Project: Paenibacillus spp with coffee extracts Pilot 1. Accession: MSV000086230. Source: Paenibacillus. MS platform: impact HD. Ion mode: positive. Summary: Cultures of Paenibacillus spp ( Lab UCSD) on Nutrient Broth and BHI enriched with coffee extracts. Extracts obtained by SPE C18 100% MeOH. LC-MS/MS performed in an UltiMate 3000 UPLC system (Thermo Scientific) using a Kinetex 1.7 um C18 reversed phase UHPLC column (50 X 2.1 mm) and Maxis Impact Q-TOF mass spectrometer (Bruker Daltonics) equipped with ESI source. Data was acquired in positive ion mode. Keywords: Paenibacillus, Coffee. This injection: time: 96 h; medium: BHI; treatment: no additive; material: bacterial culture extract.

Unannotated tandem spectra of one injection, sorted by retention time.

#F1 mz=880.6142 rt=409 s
880.6126 100
861.5914 6
861.2625 5
860.9254 7
856.5956 4
823.2411 8
822.9010 13
822.5690 26
822.2344 15
467.3014 5

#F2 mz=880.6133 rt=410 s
880.6127 100
861.2545 3
860.9301 6
856.5998 4
856.2661 3
823.2392 8
822.9053 13
822.5674 20
822.2369 17
438.2822 3

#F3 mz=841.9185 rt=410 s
841.9168 100
838.8218 3
823.5679 3
822.9055 7
822.5738 14
822.2361 10
797.7990 3
496.3235 3
438.2838 3
409.2567 3

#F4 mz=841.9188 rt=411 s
841.9191 100
823.5714 3
823.2416 5
822.9025 7
822.5703 12
822.2393 10
798.2961 4
797.7829 3
797.5428 3
380.2356 3

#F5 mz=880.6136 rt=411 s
880.6135 100
861.5989 5
861.2681 8
856.9341 6
856.5894 6
823.5784 5
823.2377 6
822.9070 17
822.5679 22
822.2399 18

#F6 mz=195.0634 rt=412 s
195.0638 34
139.0357 10
138.0347 100
124.0790 6
123.0096 11
110.0355 30
109.0018 8
83.0200 17

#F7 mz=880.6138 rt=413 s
880.6120 100
878.3528 4
861.2667 5
860.9367 6
834.8228 5
834.3141 4
823.2375 8
822.9061 11
822.5685 22
822.2372 18

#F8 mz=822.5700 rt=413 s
822.5702 100
820.5667 4
820.2980 6
820.0517 4
819.5535 3
685.4384 5
467.3026 3
409.2593 4
380.2340 3
184.8645 3

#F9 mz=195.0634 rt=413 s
195.0640 20
138.0344 100
123.0082 12
110.0357 23
98.0217 10
83.0179 7

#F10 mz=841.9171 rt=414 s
841.9176 100
839.5605 2
823.2375 4
822.9041 5
822.5717 7
822.2351 8
798.2921 4
798.0433 3
525.3436 3
467.8018 2

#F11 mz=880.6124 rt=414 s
880.6116 100
861.9387 6
861.2686 7
856.9254 5
834.3137 5
834.0621 5
823.2391 6
822.9026 14
822.5701 16
822.2373 8

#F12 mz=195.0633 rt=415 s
195.0630 18
179.1033 5
139.0394 5
138.0345 100
123.0091 14
110.0350 26
98.0230 10

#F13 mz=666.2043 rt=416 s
666.2039 100
662.9546 12
607.3864 8
587.5501 7
552.3364 7
551.3251 8
520.2589 7
519.2575 32
495.2634 11
184.8624 17

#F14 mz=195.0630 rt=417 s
195.0635 30
169.1046 5
139.0381 12
138.0341 100
123.0091 13
110.0364 27
109.0066 5
83.0190 8

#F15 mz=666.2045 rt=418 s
666.2048 100
663.4541 8
607.3915 9
551.3256 12
519.2563 28
496.2603 7
495.2616 12
268.9799 9
186.9691 9
184.8651 8

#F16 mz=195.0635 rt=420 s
195.0626 13
151.0700 4
138.0346 100
123.0099 17
110.0358 32
109.0035 6
83.0199 8

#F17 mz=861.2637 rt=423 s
861.2680 100
859.5840 7
857.6054 9
857.2557 6
842.9175 9
842.5847 21
842.2534 56
841.9179 70
841.5840 55
184.8638 7

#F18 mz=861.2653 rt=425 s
861.2670 100
859.5851 13
857.9349 7
857.6107 12
857.2675 8
842.9182 7
842.5885 20
842.2539 36
841.9194 64
841.5816 44

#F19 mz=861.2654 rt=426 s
861.2657 100
857.9353 7
857.6025 7
857.2644 8
843.2577 7
842.5857 13
842.2526 45
841.9184 54
841.5863 35
823.3036 7

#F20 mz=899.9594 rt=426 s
899.9619 99
881.2789 30
880.9491 37
880.6154 46
880.2795 36
842.9219 17
842.5859 48
842.2542 83
841.9182 100
841.5825 87

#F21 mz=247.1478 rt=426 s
184.8624 11
148.0571 29
124.0532 100
107.0254 7
104.9565 5

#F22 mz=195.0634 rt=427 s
195.0641 20
139.0379 6
138.0348 100
123.0082 23
110.0356 13
83.0189 6

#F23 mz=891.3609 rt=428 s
891.3621 100
889.6115 2
861.5930 2
861.2615 2
860.9327 2
842.5815 5
842.2531 11
841.9177 12
841.5889 6
415.1351 5

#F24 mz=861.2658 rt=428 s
861.2701 100
859.5886 6
857.6042 12
857.2687 6
842.9242 9
842.5878 19
842.2550 41
841.9175 59
841.5845 52
823.3051 6

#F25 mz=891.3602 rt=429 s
891.3596 100
889.6070 2
861.6012 2
861.2722 2
860.9357 2
842.5861 4
842.2558 8
841.9155 10
841.5846 7
415.1356 6

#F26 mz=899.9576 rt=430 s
899.9594 82
881.2873 16
880.9479 26
880.6063 37
880.2792 37
842.9203 19
842.5859 37
842.2501 82
841.9187 100
841.5817 78

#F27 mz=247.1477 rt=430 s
184.8643 11
166.9775 4
165.0859 12
148.0566 22
124.0532 100
107.0244 9
83.0182 7
80.9054 4

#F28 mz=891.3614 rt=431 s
891.3609 100
861.5961 4
861.2642 4
860.9356 4
842.9281 3
842.5865 7
842.2538 13
841.9209 16
841.5867 13
415.1356 5

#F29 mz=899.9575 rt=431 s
899.9623 79
881.2825 11
880.9470 20
880.6135 31
880.2723 22
842.9204 22
842.5871 37
842.2524 88
841.9171 100
841.5864 77

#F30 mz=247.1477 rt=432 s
184.8634 7
165.0851 9
148.0573 23
124.0528 100
107.0236 11
80.9071 4

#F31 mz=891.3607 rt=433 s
891.3707 42
889.6100 12
861.6029 20
861.2678 19
860.9315 16
842.9209 22
842.5933 52
842.2552 76
841.9161 100
841.5809 69

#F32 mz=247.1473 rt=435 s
184.8638 8
166.9828 5
165.0866 12
148.0576 18
124.0536 100
107.0230 13
83.0195 6

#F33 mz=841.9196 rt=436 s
841.9195 100
838.5745 1
838.3180 1
798.5442 2
798.2938 2
798.0436 2
797.7879 3
797.5437 2
467.3055 2
438.2863 1

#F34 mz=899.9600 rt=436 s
899.9619 65
881.2811 11
880.9460 24
880.6129 30
880.2761 20
842.9200 14
842.5859 36
842.2529 77
841.9173 100
841.5829 79

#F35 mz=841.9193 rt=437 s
841.9178 100
839.5672 1
823.8063 2
823.5644 2
822.5666 3
822.2347 2
798.0394 2
797.7913 2
797.5327 2
583.3862 1

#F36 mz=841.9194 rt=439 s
841.9198 100
838.3125 2
838.0734 2
823.8123 2
823.5559 2
822.5709 2
798.0355 2
797.7890 2
554.3783 2
409.2570 2

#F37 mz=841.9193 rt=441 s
841.9192 100
838.5700 2
823.8064 2
823.5651 2
798.2874 2
798.0418 3
797.7875 3
797.5358 2
467.2960 2
409.2607 2

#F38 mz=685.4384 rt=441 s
685.4366 100
683.4230 1
666.7057 1
666.2014 1
520.2602 2
519.2585 5
268.9811 1
228.9626 1
186.9709 1
184.8636 1

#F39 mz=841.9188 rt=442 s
841.9193 100
838.5688 1
823.5574 3
823.3009 1
798.0384 2
797.7941 2
797.5408 1
554.3713 1
496.3229 2
467.3000 2

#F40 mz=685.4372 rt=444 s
685.4374 100
666.4538 1
665.9550 1
520.2631 2
519.2593 4
284.7949 1
266.8805 1
186.9707 2
184.8625 1
104.9567 1

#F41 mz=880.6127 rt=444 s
880.6128 100
861.5997 9
861.2635 16
860.9265 11
856.5876 5
856.2561 5
841.9151 4
834.5664 4
834.3133 5
822.2394 4

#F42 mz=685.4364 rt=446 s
685.4366 100
666.4558 1
666.2038 1
665.9562 1
520.2574 1
519.2556 4
268.9799 1
186.9721 1
184.8643 2
104.9562 1

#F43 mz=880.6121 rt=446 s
880.6115 100
861.9352 5
861.5975 6
861.2653 17
860.9315 17
856.5819 3
841.9128 4
841.5774 3
834.3175 5
822.5699 4

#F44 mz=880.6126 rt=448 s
880.6126 100
861.9349 4
861.6023 10
861.2628 14
860.9264 8
856.9244 4
841.9169 4
841.5762 5
834.5656 4
822.5742 4

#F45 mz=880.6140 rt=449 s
880.6116 100
861.9386 4
861.5997 10
861.2642 12
860.9343 10
860.5868 4
856.5887 5
842.2507 4
841.5775 6
834.8212 4

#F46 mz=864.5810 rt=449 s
862.2672 24
861.9351 47
861.5991 71
861.2669 100
860.9328 52
842.9250 10
842.5854 25
842.2522 36
841.9203 61
841.5851 41

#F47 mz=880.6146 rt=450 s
880.6155 100
878.0938 5
861.9300 6
861.5992 12
861.2650 15
860.9309 14
856.5948 6
842.2556 5
841.5817 7
834.3118 4

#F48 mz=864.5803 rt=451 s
862.2725 19
861.9358 42
861.6004 75
861.2678 100
860.9329 47
842.9218 11
842.5875 23
842.2550 42
841.9186 54
841.5844 39

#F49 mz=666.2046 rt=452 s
666.2037 100
663.1989 10
662.6987 14
587.5522 13
520.2621 13
519.2600 56
254.9648 11
228.9642 9
186.9699 12
172.9543 9

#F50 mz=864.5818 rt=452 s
862.2661 19
861.9363 45
861.6003 85
861.2665 100
860.9312 57
842.9216 12
842.5891 23
842.2506 37
841.9202 61
841.5828 45

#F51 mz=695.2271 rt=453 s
695.2269 100
692.4710 22
692.2274 27
691.9706 41
691.7228 52
680.9708 15
680.7180 20
680.4658 22
519.2597 12
268.9842 16

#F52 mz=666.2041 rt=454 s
666.2064 100
662.9476 12
662.7003 16
520.2585 11
519.2554 48
495.2663 12
268.9797 14
186.9688 15
184.8644 13
104.9570 10

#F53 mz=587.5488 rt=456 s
587.5478 100
521.2583 1
520.2623 4
519.2611 13
186.9698 4
185.8645 1
184.8662 2
176.0369 1
172.9555 2
104.9563 3

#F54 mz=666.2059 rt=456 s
666.2030 100
663.4650 19
663.2118 15
662.7010 17
587.5443 13
519.2588 55
268.9808 14
186.9712 14
184.8637 18
104.9547 15

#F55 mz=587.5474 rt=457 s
587.5484 100
520.2557 5
519.2587 15
268.9820 2
254.9633 2
186.9716 2
184.8611 3
176.0401 2
172.9522 3
104.9545 4

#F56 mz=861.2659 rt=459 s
861.2660 100
859.5822 4
842.9199 4
842.5836 13
842.2513 24
841.9174 42
841.5854 24
824.0523 4
823.5678 3
823.3094 4

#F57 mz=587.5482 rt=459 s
587.5466 100
585.5417 2
520.2589 6
519.2596 13
186.9708 6
184.8615 3
176.0410 3
175.0068 1
172.9520 3
104.9544 5

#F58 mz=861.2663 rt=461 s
861.2640 100
859.5844 4
842.9213 7
842.5900 13
842.2527 25
841.9188 40
841.5822 36
823.5583 3
823.0554 3
496.3292 3

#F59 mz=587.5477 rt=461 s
587.5472 100
520.2637 8
519.2589 18
268.9822 2
186.9703 3
184.8648 4
172.9539 3
166.9822 2
132.9549 2
104.9557 4

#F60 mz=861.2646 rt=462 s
861.2659 100
842.9249 5
842.5848 11
842.2489 27
841.9170 36
841.5808 27
823.8078 3
823.5491 3
823.2966 3
554.3652 3
